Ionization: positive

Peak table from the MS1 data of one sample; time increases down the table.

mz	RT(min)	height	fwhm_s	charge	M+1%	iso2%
143.042	5.15	7.2e0	6	-	-	-
143.963	5.15	7.1e0	4	-	-	-
139.026	5.16	9.1e0	7	-	-	-
158.005	5.18	2.8e1	11	-	-	-
139.988	5.18	9.1e0	9	-	-	-
639.192	5.18	5.1e1	3	1	26	-
115.965	5.19	1.3e1	3	-	-	-
241.877	5.19	1.0e1	5	-	-	-
111.017	5.20	3.7e1	5	-	-	-
799.179	5.20	2.1e1	2	-	-	-
141.960	5.21	4.1e1	7	1	16	-
110.019	5.21	1.7e1	7	-	-	-
112.958	5.21	1.6e1	9	-	-	-
433.123	5.23	2.2e1	4	-	-	-
117.931	5.23	8.5e0	3	-	-	-
354.093	5.25	3.8e1	4	-	-	-
169.975	5.25	1.1e1	5	-	-	-
331.088	5.26	1.6e1	3	-	-	-
110.017	5.26	1.3e1	5	-	-	-
171.999	5.26	1.1e1	6	-	-	-
105.037	5.27	1.7e1	5	-	-	-
891.185	5.28	3.2e1	3	1	31	-
130.968	5.29	5.2e1	5	-	-	-
115.965	5.29	1.7e1	4	-	-	-
634.082	5.29	1.1e1	4	-	-	-
110.021	5.29	1.9e1	7	-	-	-
877.137	5.29	1.8e1	4	-	-	-
102.093	5.29	1.4e1	8	-	-	-
126.959	5.29	7.1e0	4	-	-	-
1041.182	5.30	2.2e1	4	-	-	-
111.523	5.30	1.0e1	4	-	-	-
1043.148	5.31	1.1e1	4	-	-	-
522.242	5.32	2.6e1	4	-	-	-
829.171	5.33	5.9e1	4	-	-	-
241.882	5.33	7.1e0	4	-	-	-
301.074	5.34	1.1e1	3	-	-	-
145.928	5.34	1.0e1	4	-	-	-
154.995	5.34	1.4e1	4	-	-	-
100.512	5.36	9.1e0	5	-	-	-
114.973	5.37	1.3e1	14	-	-	-
520.232	5.38	1.9e1	5	-	-	-
130.007	5.38	1.6e1	6	-	-	-
208.944	5.38	8.1e0	6	-	-	-
154.991	5.39	1.6e1	10	-	-	-
158.000	5.40	2.7e1	5	-	-	-
236.938	5.41	8.1e0	4	-	-	-
143.044	5.41	7.1e0	5	-	-	-
110.018	5.42	1.9e1	15	-	-	-
159.964	5.42	1.0e1	5	-	-	-
102.016	5.45	1.7e1	9	-	-	-
117.939	5.47	9.1e0	7	-	-	-
169.983	5.48	1.4e1	3	-	-	-
112.963	5.48	1.3e1	3	-	-	-
113.966	5.50	5.8e1	4	1	14	25
145.931	5.50	1.6e1	3	-	-	-
102.013	5.50	1.5e1	4	-	-	-
111.520	5.51	9.1e0	6	-	-	-
112.017	5.52	2.0e1	14	-	-	-
177.060	5.54	1.1e1	4	-	-	-
100.508	5.54	1.0e1	20	-	-	-
671.195	5.55	2.4e1	4	-	-	-
760.209	5.55	1.4e1	4	-	-	-
756.253	5.55	1.1e1	4	-	-	-
514.141	5.56	1.2e1	5	-	-	-
801.208	5.56	3.2e1	4	-	-	-
835.255	5.56	2.6e1	5	-	-	-
154.995	5.57	1.6e1	9	-	-	-
112.966	5.59	1.4e1	3	-	-	-
100.505	5.59	1.1e1	8	-	-	-
143.962	5.59	7.9e0	4	-	-	-
102.014	5.61	2.4e1	3	-	-	-
186.957	5.62	3.8e1	17	-	-	-
110.015	5.63	1.2e1	5	-	-	-
130.009	5.64	1.6e1	6	-	-	-
241.879	5.64	8.1e0	5	-	-	-
100.508	5.65	1.4e1	3	-	-	-
112.515	5.65	7.0e0	5	-	-	-
115.964	5.67	1.5e1	8	-	-	-
143.038	5.67	1.0e1	3	-	-	-
102.091	5.67	1.0e1	13	-	-	-
114.971	5.68	1.3e1	6	-	-	-
112.018	5.69	2.5e1	10	-	-	-
143.959	5.69	1.0e1	5	-	-	-
568.185	5.70	1.5e1	3	-	-	-
567.169	5.71	5.0e1	4	-	-	-
112.965	5.73	1.2e1	3	-	-	-
139.980	5.73	1.6e1	4	-	-	-
771.192	5.76	4.1e1	4	-	-	-
115.968	5.76	1.6e1	10	-	-	-
213.149	5.78	2.7e1	3	-	-	-
236.944	5.78	1.0e1	3	-	-	-
130.007	5.79	1.3e1	6	-	-	-
330.079	5.81	3.8e1	4	-	-	-
149.957	5.83	8.0e0	5	-	-	-
102.015	5.84	1.5e1	6	-	-	-
112.960	5.84	1.1e1	4	-	-	-
113.967	5.87	5.8e1	3	-	-	-
137.985	5.87	9.1e0	3	-	-	-
141.960	5.88	5.8e1	58	-	-	-
112.016	5.88	2.5e1	7	-	-	-
145.926	5.88	1.2e1	4	-	-	-
1357.695	5.88	9.1e0	5	-	-	-
158.006	5.89	3.3e1	8	-	-	-
579.140	5.89	1.6e1	2	-	-	-
110.017	5.89	1.4e1	5	-	-	-
143.038	5.89	8.6e0	8	-	-	-
102.095	5.90	1.2e1	9	-	-	-
156.978	5.90	9.1e0	3	-	-	-
111.522	5.90	9.1e0	6	-	-	-
1480.958	5.90	7.4e0	4	-	-	-
139.037	5.92	2.9e1	3	-	-	-
1123.090	5.92	2.0e1	5	-	-	-
139.990	5.92	1.3e1	4	-	-	-
112.958	5.92	1.0e1	4	-	-	-
237.962	5.93	5.0e1	4	-	-	-
115.963	5.93	1.8e1	6	-	-	-
1123.332	5.93	1.8e1	5	-	-	-
130.012	5.94	1.4e1	5	-	-	-
527.148	5.94	1.4e1	3	-	-	-
111.986	5.95	2.4e1	20	-	-	-
1023.344	5.95	1.3e1	5	-	-	-
114.972	5.95	1.3e1	7	-	-	-
689.200	5.96	2.0e1	3	-	-	-
411.020	5.96	7.8e0	4	-	-	-
113.967	5.98	5.3e1	2	-	-	-
1705.917	5.98	1.7e1	5	-	-	-
110.015	5.98	1.5e1	5	-	-	-
149.959	5.98	7.1e0	3	-	-	-
143.959	5.99	8.1e0	4	-	-	-
154.996	6.00	2.1e1	8	-	-	-
186.957	6.00	3.7e1	7	-	-	-
171.999	6.05	1.1e1	6	-	-	-
182.991	6.05	1.0e1	3	-	-	-
158.006	6.05	3.1e1	4	-	-	-
699.186	6.06	4.6e1	4	-	-	-
631.161	6.06	2.5e1	5	-	-	-
775.196	6.07	3.5e1	5	-	-	-
126.964	6.07	1.2e1	3	-	-	-
527.149	6.10	1.3e1	4	-	-	-
186.961	6.11	3.5e1	3	-	-	-
110.018	6.11	2.1e1	6	-	-	-
143.039	6.11	9.1e0	14	-	-	-
102.014	6.11	1.3e1	5	-	-	-
117.958	6.12	8.1e0	4	-	-	-
113.014	6.12	7.1e0	5	-	-	-
139.031	6.12	7.1e0	4	-	-	-
158.002	6.13	3.6e1	8	-	-	-
331.080	6.15	1.3e1	5	-	-	-
128.952	6.16	5.9e1	76	-	-	-
111.986	6.16	2.3e1	9	-	-	-
139.985	6.16	1.1e1	5	-	-	-
114.967	6.16	1.6e1	9	-	-	-
154.986	6.17	2.3e1	3	-	-	-
117.933	6.20	7.1e0	3	-	-	-
149.955	6.21	1.1e1	3	-	-	-
171.993	6.22	1.6e1	3	-	-	-
115.964	6.22	1.7e1	5	-	-	-
479.130	6.22	8.1e0	5	-	-	-
102.011	6.23	1.8e1	7	-	-	-
557.152	6.24	1.7e1	5	-	-	-
112.962	6.24	1.3e1	9	-	-	-
156.964	6.24	1.2e1	4	-	-	-
115.968	6.26	1.9e1	5	-	-	-
139.992	6.29	1.1e1	3	-	-	-
100.510	6.30	1.6e1	6	-	-	-
689.202	6.31	4.1e1	3	-	-	-
111.985	6.32	2.0e1	11	-	-	-
171.990	6.32	1.1e1	3	-	-	-
113.016	6.32	7.1e0	4	-	-	-
161.135	6.33	1.2e1	5	-	-	-
179.141	6.33	1.7e1	3	-	-	-
169.977	6.33	1.7e1	5	-	-	-
114.969	6.33	1.5e1	2	-	-	-
159.967	6.33	9.1e0	4	-	-	-
117.961	6.33	8.2e0	7	-	-	-
186.959	6.35	5.4e1	12	-	-	-
669.171	6.35	4.3e1	4	-	-	-
102.011	6.36	1.7e1	4	-	-	-
478.146	6.38	2.4e1	5	-	-	-
143.959	6.38	1.3e1	5	-	-	-
158.002	6.39	3.4e1	11	-	-	-
803.190	6.40	1.3e1	4	-	-	-
171.995	6.41	1.4e1	5	-	-	-
102.089	6.42	9.1e0	6	-	-	-
778.236	6.43	2.3e1	3	-	-	-
764.219	6.43	1.5e1	3	-	-	-
417.085	6.43	1.2e1	3	-	-	-
112.970	6.43	9.7e0	3	-	-	-
117.934	6.43	7.2e0	8	-	-	-
559.173	6.44	2.0e1	4	-	-	-
145.931	6.44	1.4e1	10	-	-	-
141.960	6.46	5.9e1	49	-	-	-
111.518	6.46	7.7e0	11	-	-	-
114.968	6.47	1.3e1	5	-	-	-
102.010	6.47	1.1e1	3	-	-	-
117.938	6.47	8.1e0	11	-	-	-
419.100	6.49	2.9e1	5	-	-	-
112.961	6.49	1.8e1	7	-	-	-
184.985	6.49	1.3e1	4	-	-	-
130.009	6.50	1.6e1	5	-	-	-
159.968	6.51	1.2e1	4	-	-	-
171.989	6.53	1.3e1	8	-	-	-
156.974	6.54	1.7e1	5	-	-	-
149.962	6.54	8.9e0	6	-	-	-
186.961	6.55	4.9e1	6	-	-	-
115.967	6.55	2.2e1	4	-	-	-
158.006	6.55	2.9e1	9	-	-	-
303.884	6.55	7.1e0	4	-	-	-
182.982	6.56	1.7e1	4	-	-	-
114.970	6.56	1.6e1	6	-	-	-
130.006	6.56	1.6e1	3	-	-	-
169.981	6.56	1.5e1	10	-	-	-
159.962	6.57	1.4e1	3	-	-	-
112.017	6.58	3.0e1	42	-	-	-
100.509	6.58	1.3e1	12	-	-	-
1461.773	6.60	1.3e1	4	-	-	-
116.977	6.60	6.8e0	3	-	-	-
186.957	6.65	4.4e1	23	-	-	-
800.297	6.65	1.7e1	3	-	-	-
236.936	6.66	1.2e1	5	-	-	-
145.962	6.66	8.1e0	4	-	-	-
139.988	6.67	1.4e1	5	-	-	-
100.506	6.70	1.5e1	15	-	-	-
102.089	6.71	7.1e0	4	-	-	-
154.994	6.71	1.7e1	4	-	-	-
143.042	6.72	8.1e0	6	-	-	-
159.965	6.73	1.4e1	4	-	-	-
111.983	6.74	2.5e1	10	-	-	-
184.979	6.74	1.0e1	3	-	-	-
154.988	6.75	2.1e1	4	-	-	-
186.959	6.76	4.6e1	18	-	-	-
130.010	6.76	1.7e1	5	-	-	-
111.522	6.76	1.0e1	9	-	-	-
142.959	6.77	7.1e0	7	-	-	-
139.985	6.77	1.8e1	5	-	-	-
112.957	6.81	1.5e1	8	-	-	-
102.013	6.81	1.2e1	8	-	-	-
169.982	6.82	2.1e1	7	-	-	-
156.963	6.82	1.3e1	5	-	-	-
137.985	6.83	1.2e1	4	-	-	-
154.987	6.84	1.7e1	3	-	-	-
143.042	6.84	8.1e0	6	-	-	-
149.952	6.86	9.1e0	4	-	-	-
182.978	6.87	1.5e1	5	-	-	-
158.002	6.88	3.1e1	18	-	-	-
112.521	6.88	7.1e0	4	-	-	-
113.018	6.89	8.1e0	2	-	-	-
130.008	6.90	1.9e1	5	-	-	-
139.992	6.90	1.0e1	6	-	-	-
112.516	6.90	8.1e0	4	-	-	-
100.511	6.91	1.2e1	4	-	-	-
115.963	6.92	2.2e1	4	-	-	-
112.018	6.93	3.8e1	6	-	-	-
115.968	6.93	2.4e1	13	-	-	-
102.090	6.94	9.1e0	5	-	-	-
117.933	6.94	8.3e0	4	-	-	-
158.005	6.95	3.1e1	7	-	-	-
114.968	6.96	8.1e0	4	-	-	-
156.964	6.99	1.1e1	4	-	-	-
236.933	6.99	9.1e0	3	-	-	-
142.963	6.99	7.1e0	4	-	-	-
186.961	6.99	4.4e1	4	-	-	-
137.970	7.01	8.4e0	3	-	-	-
303.888	7.02	1.0e1	6	-	-	-
599.308	7.03	4.5e1	5	-	-	-
652.218	7.03	9.1e0	3	-	-	-
171.999	7.04	1.8e1	3	-	-	-
821.209	7.04	8.1e0	4	-	-	-
497.142	7.04	3.9e1	6	-	-	-
169.981	7.04	1.3e1	5	-	-	-
156.971	7.06	1.2e1	4	-	-	-
115.965	7.08	1.8e1	9	-	-	-
154.997	7.08	1.4e1	4	-	-	-
145.932	7.08	1.0e1	5	-	-	-
111.520	7.09	1.0e1	16	-	-	-
714.060	7.10	1.7e1	5	-	-	-
186.958	7.11	4.0e1	7	-	-	-
117.959	7.11	1.2e1	5	-	-	-
140.992	7.11	1.1e1	6	-	-	-
213.508	7.11	8.1e0	2	-	-	-
143.044	7.11	7.2e0	4	-	-	-
100.508	7.12	2.1e1	13	-	-	-
111.985	7.13	2.3e1	15	-	-	-
159.964	7.14	1.3e1	6	-	-	-
114.974	7.14	1.1e1	5	-	-	-
908.287	7.15	9.1e0	4	-	-	-
133.102	7.15	1.6e1	5	-	-	-
169.979	7.15	1.5e1	3	-	-	-
709.390	7.15	1.1e1	5	-	-	-
374.288	7.16	5.7e1	5	-	-	-
267.063	7.16	2.7e1	4	-	-	-
362.127	7.16	1.3e1	4	-	-	-
257.192	7.17	3.6e1	6	-	-	-
177.128	7.17	2.7e1	6	-	-	-
154.994	7.17	1.9e1	5	-	-	-
171.994	7.17	1.8e1	13	-	-	-
715.377	7.18	2.5e1	3	-	-	-
213.149	7.18	1.9e1	5	-	-	-
603.421	7.18	1.5e1	4	-	-	-
307.087	7.19	4.6e1	7	-	-	-
235.169	7.20	2.7e1	6	-	-	-
708.373	7.20	2.3e1	4	-	-	-
386.162	7.20	2.1e1	4	-	-	-
594.274	7.20	1.4e1	3	-	-	-
387.146	7.21	2.8e1	4	-	-	-
598.318	7.21	9.1e0	3	-	-	-
557.166	7.22	1.9e1	4	-	-	-
100.505	7.22	1.2e1	5	-	-	-
315.233	7.23	9.1e0	2	-	-	-
111.521	7.24	1.3e1	9	-	-	-
158.006	7.25	2.9e1	5	-	-	-
112.960	7.25	1.4e1	2	-	-	-
159.967	7.26	1.6e1	3	-	-	-
117.934	7.26	1.2e1	7	-	-	-
102.092	7.26	9.1e0	4	-	-	-
156.969	7.27	1.5e1	3	-	-	-
130.006	7.28	1.6e1	15	-	-	-
112.514	7.29	8.1e0	4	-	-	-
201.003	7.29	8.1e0	2	-	-	-
140.996	7.32	9.1e0	9	-	-	-
112.016	7.33	3.7e1	28	-	-	-
169.979	7.33	2.0e1	7	-	-	-
102.093	7.33	1.0e1	4	-	-	-
141.960	7.35	5.5e1	29	-	-	-
113.015	7.35	9.1e0	9	-	-	-
112.519	7.37	9.1e0	8	-	-	-
110.519	7.38	8.0e0	5	-	-	-
112.951	7.39	7.4e0	2	-	-	-
241.881	7.42	1.4e1	6	-	-	-
110.018	7.42	3.3e1	39	-	-	-
117.961	7.42	9.1e0	7	-	-	-
111.986	7.46	2.6e1	3	-	-	-
102.014	7.46	1.7e1	9	-	-	-
169.981	7.46	1.6e1	4	-	-	-
102.092	7.46	1.1e1	12	-	-	-
117.936	7.46	1.1e1	3	-	-	-
159.976	7.47	9.1e0	4	-	-	-
236.937	7.47	7.1e0	5	-	-	-
186.960	7.48	4.9e1	16	-	-	-
145.932	7.48	1.4e1	5	-	-	-
130.011	7.48	2.2e1	9	-	-	-
241.888	7.48	1.4e1	4	-	-	-
143.962	7.48	1.3e1	5	-	-	-
599.166	7.50	7.1e0	6	-	-	-
115.966	7.52	2.1e1	21	-	-	-
171.991	7.52	1.4e1	5	-	-	-
111.518	7.52	1.3e1	17	-	-	-
117.933	7.52	7.2e0	6	-	-	-
111.981	7.53	2.1e1	6	-	-	-
158.000	7.54	2.8e1	6	-	-	-
279.093	7.55	8.8e0	4	-	-	-
612.296	7.57	3.4e1	4	-	-	-
111.988	7.57	2.3e1	6	-	-	-
169.977	7.57	1.5e1	4	-	-	-
325.099	7.57	1.2e1	6	-	-	-
211.140	7.58	7.1e0	4	-	-	-
685.450	7.59	2.6e1	3	-	-	-
369.207	7.59	2.3e1	7	-	-	-
259.205	7.59	1.2e1	5	-	-	-
182.974	7.59	1.4e1	6	-	-	-
100.504	7.59	9.1e0	4	-	-	-
150.140	7.60	1.5e1	3	-	-	-
377.303	7.60	1.2e1	5	-	-	-
171.110	7.60	1.0e1	2	-	-	-
348.274	7.61	1.5e1	6	-	-	-
367.158	7.62	3.0e1	3	-	-	-
721.390	7.62	9.1e0	6	-	-	-
387.173	7.63	4.8e1	6	-	-	-
354.238	7.63	4.3e1	3	-	-	-
213.152	7.63	3.7e1	7	-	-	-
159.116	7.63	3.5e1	4	-	-	-
177.129	7.63	3.4e1	5	1	15	-
686.437	7.63	1.7e1	3	-	-	-
596.290	7.63	1.5e1	3	-	-	-
145.933	7.63	7.7e0	3	-	-	-
376.307	7.64	4.4e1	4	-	-	-
135.116	7.64	2.1e1	8	-	-	-
165.129	7.64	2.0e1	7	-	-	-
171.102	7.64	1.6e1	5	-	-	-
241.884	7.65	9.8e0	6	-	-	-
139.987	7.67	1.7e1	3	-	-	-
143.954	7.67	1.1e1	7	-	-	-
121.102	7.68	1.5e1	3	-	-	-
109.101	7.70	8.2e0	3	-	-	-
141.964	7.70	4.7e1	5	-	-	-
111.982	7.70	2.0e1	5	-	-	-
114.971	7.70	1.0e1	5	-	-	-
467.254	7.70	8.1e0	5	-	-	-
487.234	7.70	8.1e0	3	-	-	-
111.524	7.71	8.9e0	7	-	-	-
162.141	7.72	3.2e1	5	-	-	-
123.078	7.72	7.1e0	5	-	-	-
271.085	7.74	5.3e1	5	-	-	-
485.246	7.74	2.9e1	4	-	-	-
133.102	7.74	2.6e1	9	-	-	-
107.081	7.74	8.1e0	4	-	-	-
135.120	7.75	2.0e1	4	-	-	-
536.142	7.75	1.0e1	5	-	-	-
111.517	7.75	1.3e1	9	-	-	-
171.996	7.75	1.0e1	4	-	-	-
